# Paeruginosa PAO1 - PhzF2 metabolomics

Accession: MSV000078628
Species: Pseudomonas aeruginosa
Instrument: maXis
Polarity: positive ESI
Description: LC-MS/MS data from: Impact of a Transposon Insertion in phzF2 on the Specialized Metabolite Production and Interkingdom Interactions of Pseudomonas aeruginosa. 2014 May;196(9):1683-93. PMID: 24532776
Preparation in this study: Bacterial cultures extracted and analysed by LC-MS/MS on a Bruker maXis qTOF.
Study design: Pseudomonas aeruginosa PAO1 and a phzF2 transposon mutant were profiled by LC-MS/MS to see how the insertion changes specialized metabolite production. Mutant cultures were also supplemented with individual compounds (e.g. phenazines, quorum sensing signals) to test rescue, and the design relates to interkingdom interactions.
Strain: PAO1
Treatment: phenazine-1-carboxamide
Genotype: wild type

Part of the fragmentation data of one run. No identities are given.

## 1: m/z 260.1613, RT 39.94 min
mz = [130.066,133.053,146.060,147.068,158.060,162.053,174.055,175.063,175.110,175.803,176.071,186.053,188.072,189.079,190.081,260.164]
y = [3,4,5,9,6,4,6,89,4,4,15,5,14,10,3,100]

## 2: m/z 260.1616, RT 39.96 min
mz = [104.049,130.070,133.051,145.083,146.063,147.068,148.073,158.055,162.057,174.057,175.064,176.067,177.063,186.057,188.072,189.080,202.085]
y = [4,5,4,4,8,18,4,4,5,3,100,20,4,20,12,7,5]

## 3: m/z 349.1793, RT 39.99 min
mz = [167.110,254.184,347.138,347.170,349.183]
y = [9,7,9,11,100]

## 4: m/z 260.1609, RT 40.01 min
mz = [130.070,133.048,146.060,147.069,159.069,161.066,171.102,175.063,176.069,186.055,188.072,189.081,190.079,200.109,260.164]
y = [6,3,9,8,5,4,3,100,17,3,19,4,3,5,84]

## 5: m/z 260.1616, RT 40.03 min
mz = [118.067,130.063,133.058,146.062,147.069,160.076,162.060,175.063,176.069,188.072,189.079,202.090,260.165]
y = [3,6,4,3,13,3,4,94,15,17,10,4,100]

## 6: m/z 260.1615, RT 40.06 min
mz = [104.052,119.047,123.079,130.069,132.043,134.059,146.058,147.069,148.071,162.060,174.057,174.994,175.063,176.068,177.066,181.088,186.056,188.072,189.080,204.096,260.165]
y = [3,4,4,4,4,3,8,6,5,4,3,4,75,15,5,4,10,17,7,4,100]

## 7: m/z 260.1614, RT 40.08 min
mz = [80.887,104.049,131.069,143.069,144.077,146.065,147.070,148.076,148.953,159.104,174.054,175.063,176.068,186.059,188.072,189.079,190.076,202.088,260.165]
y = [4,3,4,4,4,5,9,3,3,3,6,100,15,6,17,9,3,4,90]

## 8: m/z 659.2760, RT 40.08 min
mz = [135.000,141.149,222.226,226.953,227.197,270.976,282.078,289.142,385.174,387.280,471.262,512.404,657.465,657.572]
y = [100,67,58,73,58,42,64,58,73,48,58,58,88,67]

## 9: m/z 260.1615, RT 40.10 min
mz = [130.065,131.084,146.061,147.067,148.071,162.054,174.051,175.062,176.069,177.071,188.070,189.075,200.108,258.150,260.164]
y = [3,4,15,8,3,4,3,97,18,6,9,9,3,5,100]

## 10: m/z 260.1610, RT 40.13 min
mz = [130.066,132.084,134.058,146.059,147.069,161.048,162.054,174.053,175.063,176.066,185.088,186.058,188.071,189.080,190.086,260.165]
y = [5,3,3,5,10,3,6,3,84,14,3,3,3,14,6,100]

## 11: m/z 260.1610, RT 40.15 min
mz = [104.054,130.074,134.062,141.050,146.062,147.070,148.071,158.065,159.070,161.054,162.059,164.060,174.054,175.064,176.066,177.074,186.056,188.070,189.077,190.086,200.112,203.093]
y = [4,4,4,4,19,9,6,5,5,6,4,4,7,100,16,6,11,26,18,8,4,4]

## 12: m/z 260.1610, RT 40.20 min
mz = [116.047,130.065,133.052,133.108,146.061,147.070,158.060,161.041,162.052,175.063,176.070,177.081,186.056,187.063,188.069,189.073,191.077,202.088,236.066]
y = [3,3,4,4,10,11,3,3,3,100,20,3,6,3,22,4,4,7,3]

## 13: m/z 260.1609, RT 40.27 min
mz = [130.064,133.049,144.044,144.083,146.061,147.068,162.051,172.111,174.056,174.874,175.064,176.069,186.061,188.073,189.081,190.070,200.108,202.085,242.151,244.134]
y = [4,7,4,4,13,11,4,4,4,4,100,17,6,17,8,4,4,4,4,3]

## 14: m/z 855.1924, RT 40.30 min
mz = [184.074,200.137,226.953,282.049,297.078,299.061,300.061,342.020,343.017,355.074,356.073,357.068,362.934,371.103,372.101,373.096,378.904,429.094,430.919,431.093,445.119,790.520]
y = [52,32,97,41,58,45,53,44,33,56,49,85,40,78,73,47,52,47,100,45,99,38]

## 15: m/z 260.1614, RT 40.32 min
mz = [104.049,118.069,130.066,131.062,132.050,134.056,141.180,146.059,147.070,159.069,162.059,174.054,175.063,176.071,177.081,188.071,189.077,190.084,194.021,200.106,214.091,260.165]
y = [3,3,3,3,3,4,4,5,20,3,3,4,100,7,5,17,14,6,4,3,3,89]

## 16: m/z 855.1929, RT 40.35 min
mz = [184.071,224.066,226.949,242.924,309.986,342.316,355.065,357.069,359.059,361.030,362.920,372.094,374.093,378.897,430.094,430.924,431.090,432.108,447.125,469.328,810.591,851.660]
y = [100,29,33,40,46,29,66,35,42,29,58,88,31,32,49,32,29,29,37,30,33,36]

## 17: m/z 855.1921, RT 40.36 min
mz = [184.073,225.059,226.949,351.214,355.070,355.171,356.070,357.076,359.073,360.034,362.923,371.105,372.100,374.109,429.089,430.089,431.097,433.097,446.888,447.129,505.104,790.538]
y = [83,55,57,38,100,38,51,65,46,43,55,45,85,37,48,51,55,69,43,65,48,52]

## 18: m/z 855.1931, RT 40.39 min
mz = [184.073,223.063,226.953,242.923,299.062,300.070,355.073,356.066,357.073,358.064,361.022,362.927,371.107,372.102,373.100,378.895,417.042,431.091,445.119,446.121,448.122,855.205]
y = [10,11,7,5,7,7,7,10,7,8,6,5,12,12,15,7,6,11,5,8,5,100]

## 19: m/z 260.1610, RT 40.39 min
mz = [104.049,112.112,115.051,130.067,133.056,146.062,146.084,147.069,161.043,162.053,174.054,175.063,176.066,186.055,188.070,189.076,190.086,200.103,202.088,204.098,260.165]
y = [5,3,4,4,4,16,3,7,3,5,5,98,16,4,27,3,4,4,6,5,100]

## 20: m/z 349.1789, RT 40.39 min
mz = [228.190,255.283,261.130,349.184]
y = [7,5,6,100]

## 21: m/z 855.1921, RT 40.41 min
mz = [146.981,175.947,184.072,223.067,224.069,297.077,298.083,355.072,356.069,357.065,359.030,361.025,371.103,372.100,373.096,374.089,392.103,429.079,430.084,430.909,447.121,518.954]
y = [27,27,76,81,42,36,36,47,27,53,29,28,54,100,95,27,29,53,51,33,79,27]

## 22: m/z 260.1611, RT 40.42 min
mz = [130.067,146.058,147.068,156.076,158.058,162.056,175.064,176.066,177.078,186.056,188.072,189.074,201.116,229.170,260.164]
y = [3,8,18,3,3,8,60,13,3,5,14,2,3,3,100]

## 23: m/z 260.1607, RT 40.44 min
mz = [130.072,133.050,146.064,147.067,148.074,158.063,162.060,175.064,175.099,176.067,177.068,186.057,186.094,188.072,189.080,190.089,200.114,258.150,260.165]
y = [4,3,11,9,3,4,4,100,3,14,9,4,3,13,5,4,4,3,72]

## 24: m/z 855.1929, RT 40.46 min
mz = [184.073,188.959,223.066,226.950,242.929,262.175,297.079,299.070,355.070,356.070,357.070,371.104,372.098,373.101,374.101,430.093,431.086,445.121,446.124,447.126,504.125,790.536]
y = [69,20,61,38,20,20,46,45,100,39,42,84,53,38,27,25,31,25,27,25,20,29]

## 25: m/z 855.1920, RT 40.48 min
mz = [184.074,223.064,226.949,233.082,285.008,298.082,355.070,356.074,357.065,371.099,372.103,373.095,378.904,429.083,430.099,430.914,431.096,445.107,446.135,446.889,447.115,853.641]
y = [39,25,24,15,18,20,100,59,38,92,43,34,20,18,23,19,48,29,22,21,27,16]

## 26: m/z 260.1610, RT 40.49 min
mz = [93.060,105.033,118.065,123.042,130.067,134.059,144.048,146.061,147.066,148.071,158.057,160.073,167.074,175.063,176.068,186.055,188.073,189.076,190.083,202.080,214.161,242.148]
y = [6,5,4,4,5,4,5,10,22,4,5,4,4,100,12,4,27,8,5,5,4,4]

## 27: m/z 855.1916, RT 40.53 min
mz = [184.078,223.066,294.940,299.061,301.056,341.010,355.069,356.070,357.068,358.071,359.034,359.071,371.105,372.107,373.101,374.098,430.086,430.909,431.086,445.121,447.128,790.571]
y = [86,36,32,31,32,25,79,95,62,41,27,25,82,100,26,62,55,33,49,45,48,32]

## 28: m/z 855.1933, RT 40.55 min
mz = [184.075,223.068,225.062,226.951,239.091,267.002,299.063,300.076,301.061,355.069,356.074,357.069,358.068,361.033,371.105,372.102,373.102,374.095,430.086,431.094,445.124,855.206]
y = [3,4,4,3,3,3,4,3,3,6,8,5,4,3,6,3,5,4,6,5,3,100]

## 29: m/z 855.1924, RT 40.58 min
mz = [184.074,224.068,285.013,297.082,299.061,341.018,355.073,356.073,357.071,358.062,361.024,362.935,371.103,372.107,373.104,374.106,375.094,430.089,431.096,432.091,446.122,447.113]
y = [46,28,37,76,48,36,100,77,95,40,28,34,59,72,62,45,35,42,42,34,27,51]

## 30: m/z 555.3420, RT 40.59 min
mz = [101.059,131.160,169.048,187.064,199.134,211.131,212.133,213.134,217.080,226.954,239.163,240.165,357.189,358.195,363.149,373.271,385.218,386.227,387.229,409.292,410.304,553.341]
y = [8,9,24,9,9,40,13,10,9,14,43,15,72,9,10,9,34,16,14,100,10,12]
